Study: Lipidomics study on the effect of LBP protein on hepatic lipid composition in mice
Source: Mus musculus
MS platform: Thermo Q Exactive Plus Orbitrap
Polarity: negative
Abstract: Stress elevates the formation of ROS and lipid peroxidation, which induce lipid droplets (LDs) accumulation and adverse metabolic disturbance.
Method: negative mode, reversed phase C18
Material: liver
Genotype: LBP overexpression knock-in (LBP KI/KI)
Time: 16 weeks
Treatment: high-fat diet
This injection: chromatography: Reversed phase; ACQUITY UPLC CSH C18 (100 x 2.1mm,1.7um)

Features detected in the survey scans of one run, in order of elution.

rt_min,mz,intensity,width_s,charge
19.27,221.0798,4.5e4,26,-
19.27,307.9344,4.0e4,58,-
19.29,215.0661,6.4e4,96,-
19.29,499.3259,4.6e4,128,-
19.33,504.1310,2.9e5,129,-
19.33,217.8636,1.9e5,132,-
19.33,493.1083,1.4e5,107,-
19.33,243.1946,5.7e4,75,-
19.33,283.2258,5.0e4,96,-
19.33,301.0386,4.5e4,85,-
19.33,324.1075,4.3e4,138,-
19.33,415.1063,4.2e4,47,-
19.33,215.0277,4.1e4,13,-
19.33,230.8978,3.8e4,24,-
19.36,401.1200,1.2e5,182,-
19.36,281.9480,9.3e4,141,-
19.36,253.9994,6.2e4,142,-
19.36,214.9923,5.9e4,37,-
19.36,499.8270,5.4e4,133,-
19.36,227.1632,3.9e4,26,-
19.38,256.8609,4.1e4,56,-
19.38,367.2417,4.1e4,42,-
19.40,221.8868,1.9e5,117,-
19.40,534.1524,1.5e5,50,-
19.40,204.9785,6.0e4,137,-
19.40,580.1503,4.6e4,43,-
19.43,267.1418,1.5e5,161,-
19.43,389.8022,5.2e4,107,-
19.43,431.8536,4.7e4,64,-
19.43,379.8119,4.4e4,28,-
19.43,417.8306,4.1e4,98,-
19.43,223.8373,3.9e4,11,-
19.45,399.8695,8.2e4,88,-
19.45,544.9625,5.4e4,76,-
19.45,257.9371,3.9e4,62,-
19.47,410.8094,4.9e4,144,-
19.47,535.1547,4.0e4,38,-
19.47,537.0936,3.9e4,19,-
19.49,309.8927,7.4e4,133,-
19.49,406.8147,4.2e4,170,-
19.49,205.0236,4.1e4,108,-
19.52,536.1495,1.2e5,91,-
19.52,310.9030,4.9e4,134,-
19.52,518.1825,4.7e4,99,-
19.52,256.2344,4.3e4,15,-
19.52,248.0546,4.3e4,99,-
19.54,317.9632,1.0e5,67,-
19.54,214.1431,5.5e4,80,-
19.54,301.5432,5.1e4,30,-
19.59,209.8318,1.0e5,108,-
19.59,513.1655,7.5e4,143,-
19.59,244.9297,4.1e4,47,-
19.59,381.0628,4.0e4,14,-
19.59,417.2094,3.9e4,12,-
19.61,325.1011,9.8e4,156,-
19.61,746.4827,9.6e4,130,-
19.61,416.0717,4.1e4,38,-
19.61,324.9245,4.0e4,23,-
19.63,297.7732,8.5e4,108,-
19.63,488.8250,6.2e4,149,-
19.63,391.0913,6.1e4,156,-
19.63,273.9164,5.1e4,137,-
19.65,323.8509,6.5e4,104,-
19.65,313.8222,5.2e4,110,-
19.65,485.8144,4.7e4,53,-
19.65,227.1632,4.0e4,12,-
19.67,594.1636,5.0e4,117,-
19.67,233.9127,4.9e4,116,-
19.70,341.9198,9.2e4,119,-
19.70,396.9578,4.8e4,30,-
19.70,292.0425,3.8e4,56,-
19.72,219.8897,1.8e5,110,-
19.72,221.9008,8.4e4,132,-
19.72,596.1606,5.2e4,74,-
19.74,544.1808,1.4e5,98,-
19.74,546.1782,9.9e4,91,-
19.74,242.8203,4.8e4,147,-
19.74,272.0940,4.4e4,58,-
19.74,456.8104,4.4e4,31,-
19.74,312.8683,4.4e4,46,-
19.74,237.9520,4.1e4,129,-
19.74,515.1621,4.0e4,26,-
19.77,205.8378,2.7e5,125,-
19.77,215.8665,2.7e5,132,-
19.77,231.9159,2.4e5,138,-
19.77,299.7701,6.1e4,102,-
19.77,318.9349,4.5e4,167,-
19.77,229.1789,4.1e4,142,-
19.79,214.9480,4.7e4,22,-
19.83,355.9353,5.3e4,108,-
19.83,269.1375,4.2e4,57,-
19.85,307.8958,1.1e5,134,-
19.88,253.1062,3.9e4,45,-
19.88,215.0282,3.9e4,38,-
19.90,745.4797,1.5e5,163,-
19.90,213.0134,8.2e4,171,-
19.90,214.9522,5.7e4,79,-
19.90,320.8363,4.5e4,43,-
19.90,256.9376,4.0e4,72,-
19.92,311.8251,9.2e4,26,-
19.92,456.8756,4.3e4,67,-
19.95,439.7813,4.3e4,22,-
19.97,227.8924,1.2e5,147,-
19.97,356.9082,7.0e4,134,-
19.97,286.8595,6.6e4,49,-
19.99,301.5398,4.4e4,15,-
19.99,939.6244,4.1e4,22,-
19.99,259.1166,3.9e4,10,-
20.01,513.3398,7.3e4,73,-
20.01,644.9561,7.3e4,87,-
20.01,332.0155,5.5e4,155,-
20.04,241.9445,1.9e5,151,-
20.04,537.0935,4.5e4,24,-
20.08,361.8698,5.5e4,128,-
20.08,378.7945,5.1e4,160,-
20.11,505.1336,8.9e4,128,-
20.11,214.9499,5.8e4,27,-
20.13,207.8349,3.0e5,125,-
20.13,381.8232,1.1e5,118,-
20.13,420.8382,8.9e4,140,-
20.13,554.2098,7.3e4,81,-
20.13,242.8961,4.4e4,99,-
20.15,506.3321,9.3e4,182,-
20.15,545.1836,4.6e4,85,-
20.15,307.8019,4.4e4,107,-
20.15,284.1930,4.1e4,9,-
20.17,313.8635,2.0e5,163,-
20.17,500.8239,1.2e5,13,-
20.17,317.0796,1.1e5,47,-
20.17,594.9599,7.7e4,106,-
20.17,377.7080,7.5e4,20,-
20.17,203.9391,7.2e4,34,-
20.17,355.7031,6.9e4,31,-
20.17,316.9069,6.2e4,100,-
20.17,405.2650,5.5e4,22,-
20.17,694.9522,5.2e4,64,-
20.17,275.1481,5.0e4,46,-
20.17,985.6292,5.0e4,37,-
20.17,349.8437,4.4e4,95,-
20.20,208.9528,1.0e5,105,-
20.20,375.7112,8.7e4,23,-
20.20,215.0639,5.4e4,12,-
20.20,616.2205,5.0e4,102,-
20.20,249.1475,4.3e4,79,-
20.20,744.9487,4.2e4,23,-
20.22,232.9295,1.3e5,143,-
20.22,415.8333,7.6e4,22,-
20.22,556.8109,3.8e4,19,-
20.22,554.1128,3.8e4,16,-
20.22,291.8856,3.8e4,11,-
20.24,357.8754,2.6e5,58,-
20.24,390.8672,1.8e5,139,-
20.24,289.8883,8.6e4,113,-
20.24,229.9353,7.3e4,60,-
20.24,271.1533,4.6e4,34,-
20.24,275.8778,4.1e4,8,-
20.24,283.1530,3.9e4,12,-
20.26,271.9193,1.1e5,141,-
20.26,449.8103,7.4e4,73,-
20.26,379.0801,7.3e4,18,-
20.26,299.0000,6.1e4,25,-
20.29,208.0633,1.9e5,26,-
20.29,415.1068,5.7e4,25,-
20.29,244.9297,4.6e4,37,-
20.29,217.9963,4.2e4,16,-
20.31,377.0830,2.7e5,21,-
20.31,425.8624,2.3e5,26,-
20.31,359.8727,1.1e5,43,-
20.31,416.8441,8.5e4,30,-
20.31,554.8365,6.8e4,19,-
20.31,276.0503,6.6e4,19,-
20.31,369.9036,6.5e4,29,-
20.31,384.8941,6.4e4,95,-
20.31,288.8565,6.0e4,92,-
20.31,391.8688,5.5e4,33,-
20.31,323.9069,5.0e4,83,-
20.31,273.1324,4.8e4,73,-
20.31,417.8306,4.7e4,30,-
20.31,560.8050,4.1e4,7,-
20.31,348.8569,4.0e4,20,-
20.33,371.8984,3.1e5,59,-
20.33,493.8495,2.0e5,21,1
20.33,429.8568,1.4e5,95,-
20.33,561.8372,1.3e5,18,-
20.33,298.8852,1.1e5,37,-
20.33,427.8597,9.8e4,14,-
20.33,434.8595,9.5e4,15,-
20.33,218.9814,8.6e4,27,-
20.33,453.9377,8.2e4,46,-
20.33,366.8721,8.1e4,16,-
20.33,317.9244,7.3e4,133,-
20.33,483.8208,7.2e4,18,-
20.33,228.9010,7.0e4,31,-
20.33,456.8107,6.3e4,25,-
20.33,622.8242,5.5e4,8,-
20.33,492.8178,4.8e4,15,-
20.33,490.8201,4.1e4,38,-
20.33,1094.2967,4.1e4,8,-
20.33,445.0702,3.9e4,22,-
20.35,296.8881,1.6e5,45,-
